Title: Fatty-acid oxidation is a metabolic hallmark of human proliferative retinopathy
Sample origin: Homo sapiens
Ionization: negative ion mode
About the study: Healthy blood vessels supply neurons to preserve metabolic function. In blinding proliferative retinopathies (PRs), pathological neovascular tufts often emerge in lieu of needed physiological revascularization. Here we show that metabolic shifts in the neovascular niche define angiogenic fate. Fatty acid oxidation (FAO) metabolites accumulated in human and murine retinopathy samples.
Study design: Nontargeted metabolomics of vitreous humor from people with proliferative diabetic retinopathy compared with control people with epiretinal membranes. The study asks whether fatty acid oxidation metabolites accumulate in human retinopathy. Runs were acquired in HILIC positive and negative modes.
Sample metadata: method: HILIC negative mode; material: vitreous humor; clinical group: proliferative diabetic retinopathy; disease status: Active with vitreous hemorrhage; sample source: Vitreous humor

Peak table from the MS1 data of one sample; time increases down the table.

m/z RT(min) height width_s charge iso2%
301.096 4.72 2.2e5 6 - -
365.110 4.72 1.6e5 4 - -
143.035 4.72 1.4e5 3 - -
212.065 4.72 3.7e5 17 - -
155.947 4.72 2.5e5 13 - -
351.094 4.72 2.5e5 2 - -
129.019 4.73 1.5e6 2 - -
129.056 4.73 1.3e6 1 1 -
181.037 4.73 1.1e6 3 1 -
115.040 4.73 6.6e5 47 - -
247.041 4.73 3.5e5 5 - -
119.035 4.73 3.3e5 6 - -
249.038 4.73 1.6e5 3 - -
75.009 4.73 1.4e5 4 - -
108.996 4.74 1.6e6 9 - -
101.024 4.74 1.1e6 2 - -
147.030 4.74 1.1e6 3 - -
76.970 4.74 1.0e6 1 - -
255.233 4.74 3.3e5 143 - -
90.986 4.74 2.6e5 16 - -
174.962 4.74 1.9e5 3 - -
171.052 4.74 1.7e5 2 - -
514.303 4.74 1.7e5 6 - -
128.047 4.74 1.6e5 2 - -
83.014 4.74 1.5e5 4 - -
193.036 4.74 3.8e5 3 - -
103.004 4.74 3.4e5 5 - -
85.029 4.74 2.8e5 2 - -
117.019 4.74 1.7e5 4 - -
161.046 4.74 1.6e5 1 - -
129.056 4.74 1.1e6 3 - -
105.019 4.74 3.7e5 4 - -
234.026 4.74 2.7e5 3 - -
233.924 4.74 1.8e5 5 - -
174.993 4.74 1.6e5 4 - -
174.056 4.74 1.4e5 3 - -
167.395 4.74 1.4e5 8 - -
175.016 4.75 7.7e5 4 - -
163.025 4.75 5.5e5 4 - -
246.981 4.75 4.3e5 6 - -
175.014 4.75 3.5e5 3 - -
122.022 4.75 3.2e5 7 - -
204.971 4.75 2.8e5 4 - -
378.173 4.75 1.4e5 3 - -
286.974 4.75 1.3e5 4 - -
145.098 4.75 1.1e6 3 - -
232.925 4.75 8.5e5 5 - -
176.984 4.75 5.8e5 94 - -
111.009 4.75 2.2e5 6 - -
328.985 4.75 2.0e5 3 - -
95.980 4.75 1.9e5 6 - -
234.921 4.75 1.5e5 4 - -
153.019 4.75 1.4e5 2 - -
212.067 4.76 3.3e5 5 - -
120.415 4.76 1.5e5 9 - -
113.022 4.76 1.5e6 2 1 -
76.970 4.76 1.0e6 10 - -
110.992 4.76 3.5e5 4 - -
156.944 4.76 2.9e5 6 - -
78.966 4.77 5.4e5 3 - -
178.945 4.77 3.1e5 2 - -
190.965 4.77 2.8e5 3 - -
99.971 4.77 2.6e5 2 - -
287.052 4.77 2.6e5 3 - -
111.020 4.77 2.5e5 4 - -
176.949 4.77 1.6e6 3 - -
156.997 4.77 8.3e5 4 - -
71.014 4.77 6.3e5 4 - -
97.976 4.77 2.8e5 3 - -
100.969 4.77 1.3e5 2 - -
175.953 4.77 4.4e5 3 1 47
85.029 4.77 3.4e5 2 - -
73.029 4.77 2.2e5 6 - -
198.990 4.77 1.7e5 1 - -
188.970 4.78 1.4e6 4 - -
189.969 4.78 1.5e5 2 - -
142.999 4.78 9.6e5 3 - -
255.017 4.78 3.8e5 3 - -
287.043 4.78 3.7e5 3 - -
253.002 4.78 2.4e5 4 - -
151.026 4.80 4.7e5 4 - -
121.030 4.80 1.4e5 6 - -
194.979 4.81 1.5e5 2 - -
119.017 4.82 1.0e6 9 - -
175.036 4.82 2.1e5 2 - -
512.331 4.82 4.3e5 19 - -
102.020 4.82 3.3e5 3 - -
112.988 4.82 2.1e5 4 - -
171.028 4.82 1.4e5 3 - -
277.028 4.82 1.4e5 4 - -
175.053 4.82 1.3e5 4 - -
467.302 4.83 2.1e5 7 - -
116.037 4.83 1.6e5 9 - -
365.110 4.83 1.4e5 7 - -
494.320 4.83 1.4e5 5 - -
271.085 4.83 1.7e6 19 - -
141.012 4.83 7.6e5 9 - -
463.307 4.83 2.0e5 4 - -
450.276 4.83 1.5e5 2 - -
141.003 4.83 1.4e5 4 - -
306.027 4.84 1.8e5 10 - -
435.276 4.84 1.5e5 6 - -
519.333 4.84 1.3e5 1 - -
494.302 4.84 5.9e5 18 1 -
117.001 4.84 3.6e5 6 - -
434.300 4.84 2.8e5 19 - -
468.286 4.84 4.4e5 11 - -
537.343 4.84 3.7e5 18 - -
469.029 4.84 1.5e5 3 - -
158.912 4.85 1.3e6 8 - -
197.007 4.85 2.0e5 6 - -
427.019 4.85 1.6e5 4 - -
391.238 4.85 1.6e5 2 - -
481.318 4.85 1.4e5 2 - -
99.006 4.85 1.7e6 3 - -
160.912 4.85 1.1e6 8 - -
299.117 4.85 3.0e5 15 - -
257.070 4.85 3.0e5 11 - -
123.012 4.85 1.7e5 6 - -
83.014 4.85 1.6e5 1 - -
108.996 4.86 1.3e6 2 - -
112.988 4.86 3.6e5 7 - -
129.019 4.86 6.9e5 3 - -
142.999 4.86 3.8e5 2 - -
525.343 4.86 2.7e5 12 1 -
155.002 4.87 1.4e6 40 - -
190.036 4.87 8.7e5 9 - -
194.057 4.87 5.8e5 20 - -
369.086 4.87 3.1e5 9 - -
449.292 4.87 3.0e5 13 - -
365.223 4.87 2.5e5 13 - -
83.036 4.87 1.6e5 6 - -
475.307 4.87 1.5e5 4 - -
451.307 4.87 1.3e5 2 - -
174.017 4.87 5.7e5 16 - -
361.013 4.87 2.1e5 6 - -
414.254 4.87 1.6e5 3 - -
538.346 4.87 1.3e5 7 - -
304.170 4.87 1.3e5 2 - -
257.028 4.88 4.8e5 7 - -
416.270 4.88 2.9e5 24 - -
334.144 4.88 1.4e5 2 - -
433.297 4.88 1.3e6 25 - -
108.996 4.88 1.2e6 2 - -
257.046 4.88 3.8e5 13 - -
116.072 4.88 2.6e5 103 - -
157.033 4.88 2.1e5 8 - -
253.002 4.88 2.0e5 4 - -
492.286 4.88 1.7e5 7 - -
141.027 4.88 1.6e5 2 - -
581.371 4.88 1.6e5 4 - -
225.080 4.88 4.1e5 15 - -
117.001 4.88 3.9e5 14 - -
205.036 4.88 2.6e5 5 - -
293.790 4.88 1.5e5 6 - -
71.014 4.89 6.2e5 4 - -
102.020 4.89 4.6e5 7 - -
211.010 4.89 2.6e5 8 - -
214.082 4.89 2.3e5 6 - -
183.188 4.89 1.3e5 6 - -
222.998 4.89 2.5e5 14 - -
141.011 4.90 7.6e5 5 1 -
129.019 4.90 6.3e5 3 - -
116.007 4.90 4.7e5 14 - -
277.028 4.90 1.5e5 3 - -
406.250 4.90 1.4e5 2 - -
83.014 4.90 1.4e5 3 - -
85.029 4.90 3.2e5 10 - -
175.018 4.92 9.5e5 6 - -
175.019 4.92 8.8e5 3 - -
71.014 4.92 4.7e5 2 - -
175.060 4.92 1.8e5 4 - -
235.064 4.93 1.7e5 7 - -
200.989 4.94 1.0e6 17 - -
76.970 4.94 9.1e5 4 - -
212.086 4.94 3.5e5 112 - -
599.381 4.94 1.5e5 6 - -
272.089 4.94 1.5e5 2 - -
174.059 4.94 2.3e5 12 - -
459.312 4.94 2.3e5 13 - -
383.120 4.94 1.5e5 7 - -
156.991 4.95 4.1e5 5 - -
390.254 4.95 3.8e5 15 - -
351.094 4.95 3.1e5 11 - -
88.012 4.95 1.4e5 3 - -
511.328 4.95 1.7e6 25 - -
119.017 4.95 1.1e6 6 - -
208.069 4.95 7.2e5 17 - -
211.065 4.95 6.4e5 20 - -
192.070 4.95 3.1e5 16 - -
263.107 4.95 1.3e5 4 - -
99.006 4.95 1.6e6 4 1 -
108.996 4.95 1.4e6 3 - -
212.065 4.95 3.6e5 8 - -
220.065 4.95 2.9e5 18 - -
202.054 4.95 1.5e5 12 - -
271.031 4.95 1.4e5 4 - -
141.012 4.96 6.8e5 6 - -
253.075 4.96 5.3e5 20 - -
71.014 4.96 4.1e5 3 - -
